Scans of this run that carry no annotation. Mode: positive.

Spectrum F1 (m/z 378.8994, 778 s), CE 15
• m=106.9532 h=0.34
• m=161.9463 h=1.00
• m=188.9637 h=0.34
• m=242.2216 h=0.80
• m=245.0563 h=0.70
• m=281.1625 h=0.54
• m=322.1409 h=0.61
• m=336.1663 h=0.27

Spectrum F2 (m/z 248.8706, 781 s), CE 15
• m=110.0728 h=0.59
• m=124.0978 h=0.31
• m=130.0118 h=0.43
• m=132.0784 h=0.45
• m=132.1025 h=1.00
• m=140.1012 h=0.55
• m=169.0609 h=0.61
• m=174.0900 h=0.45
• m=178.0981 h=0.51
• m=190.0855 h=0.41
• m=202.0680 h=0.39
• m=210.1032 h=0.39

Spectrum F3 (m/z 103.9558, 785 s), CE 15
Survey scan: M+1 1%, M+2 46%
• m=101.0722 h=0.35
• m=101.3311 h=0.23
• m=102.4104 h=1.00

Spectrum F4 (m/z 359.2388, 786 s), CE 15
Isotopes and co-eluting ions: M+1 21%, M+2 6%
• m=132.0409 h=0.12
• m=176.0891 h=0.04
• m=178.0195 h=0.05
• m=207.9608 h=0.07
• m=220.0718 h=0.08
• m=221.2196 h=0.08
• m=228.2346 h=0.04
• m=265.2121 h=0.06
• m=268.2961 h=0.05
• m=282.8067 h=0.05
• m=289.2677 h=0.09
• m=320.2134 h=0.05
• m=325.8673 h=0.06
• m=327.1520 h=0.08
• m=339.3206 h=0.04
• m=343.1622 h=0.05
• m=348.1641 h=0.04
• m=359.2395 h=1.00

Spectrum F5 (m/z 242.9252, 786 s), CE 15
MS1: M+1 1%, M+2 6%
• m=124.0797 h=0.18
• m=124.0867 h=1.00
• m=133.0767 h=0.42
• m=134.0911 h=0.14
• m=142.0622 h=0.15
• m=146.0879 h=0.16
• m=148.0838 h=0.45
• m=148.0891 h=0.72
• m=148.1003 h=0.32
• m=168.1381 h=0.22
• m=185.0809 h=0.16
• m=187.1021 h=0.16
• m=189.1104 h=0.16
• m=202.1082 h=0.17
• m=203.1263 h=0.19
• m=204.1335 h=0.20
• m=204.1471 h=0.28
• m=240.9533 h=0.16

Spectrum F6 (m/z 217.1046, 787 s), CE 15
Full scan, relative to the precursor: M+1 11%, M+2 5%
• m=106.0528 h=0.88
• m=117.0580 h=0.41
• m=119.0587 h=0.79
• m=121.0667 h=0.94
• m=134.1031 h=0.91
• m=135.1072 h=0.82
• m=135.1296 h=0.59
• m=136.0825 h=0.62
• m=143.0712 h=0.76
• m=147.0933 h=0.47
• m=151.0553 h=0.56
• m=157.0740 h=0.88
• m=160.0904 h=0.65
• m=175.0977 h=0.76
• m=178.0971 h=0.44
• m=202.1352 h=0.59
• m=203.1264 h=1.00
• m=217.1047 h=0.58

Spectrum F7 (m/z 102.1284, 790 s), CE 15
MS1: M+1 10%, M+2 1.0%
• m=100.0050 h=0.43
• m=102.1263 h=1.00

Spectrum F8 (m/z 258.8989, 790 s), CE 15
• m=105.0468 h=0.42
• m=117.0567 h=0.35
• m=144.0692 h=0.44
• m=158.0767 h=0.60
• m=173.0966 h=0.58
• m=174.1228 h=0.35
• m=179.0928 h=0.60
• m=188.1979 h=1.00
• m=196.9823 h=0.51
• m=199.0881 h=0.35
• m=202.1063 h=0.88
• m=214.1541 h=0.40
• m=216.1294 h=0.56
• m=222.0803 h=0.60
• m=229.2217 h=0.63
• m=252.8195 h=0.37

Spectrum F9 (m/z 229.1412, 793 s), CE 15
• m=122.0819 h=0.24
• m=127.0584 h=0.26
• m=147.0750 h=0.32
• m=148.0874 h=1.00
• m=149.0669 h=0.25
• m=149.0856 h=0.24
• m=161.0978 h=0.41
• m=172.0766 h=0.24
• m=187.1008 h=0.47
• m=188.1458 h=0.25
• m=189.1096 h=0.24
• m=189.1165 h=0.36
• m=199.0909 h=0.34
• m=205.1454 h=0.31
• m=212.1166 h=0.36
• m=214.1154 h=0.62
• m=215.1092 h=0.43
• m=229.1434 h=0.69

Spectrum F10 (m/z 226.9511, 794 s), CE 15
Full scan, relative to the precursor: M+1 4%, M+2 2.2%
• m=119.0610 h=0.32
• m=131.0632 h=0.81
• m=133.0666 h=0.26
• m=134.0948 h=0.43
• m=146.0844 h=0.26
• m=148.0891 h=0.34
• m=149.1010 h=0.25
• m=157.0645 h=0.28
• m=163.0008 h=0.25
• m=165.0662 h=0.40
• m=172.0841 h=0.26
• m=184.0995 h=0.83
• m=188.1044 h=0.29
• m=189.1109 h=0.95
• m=189.1164 h=0.26
• m=200.1028 h=0.37
• m=212.1291 h=0.33
• m=213.1165 h=1.00

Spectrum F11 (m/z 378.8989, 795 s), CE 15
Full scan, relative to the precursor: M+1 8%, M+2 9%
• m=138.0916 h=0.57
• m=152.0640 h=0.52
• m=174.0469 h=1.00
• m=184.8884 h=0.52
• m=186.9153 h=0.35
• m=195.0071 h=0.94
• m=254.1403 h=0.50
• m=257.1749 h=0.30
• m=277.1434 h=0.98
• m=279.0908 h=0.37
• m=279.1304 h=0.50
• m=286.7185 h=0.33
• m=339.1597 h=0.30

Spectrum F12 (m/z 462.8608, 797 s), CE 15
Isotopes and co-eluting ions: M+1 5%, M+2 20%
• m=116.1312 h=0.46
• m=121.9317 h=0.46
• m=122.9259 h=1.00
• m=171.0914 h=0.49
• m=203.2035 h=0.56
• m=255.2544 h=0.52
• m=280.0349 h=0.76
• m=282.1859 h=0.59
• m=300.7730 h=0.69
• m=329.8904 h=0.49
• m=335.6986 h=0.49
• m=337.1880 h=0.46
• m=362.2328 h=0.48
• m=376.1396 h=0.47
• m=392.1861 h=0.72
• m=414.2773 h=0.65
• m=433.4769 h=0.51
• m=444.8553 h=0.51

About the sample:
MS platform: Waters SYNAPT G2-S
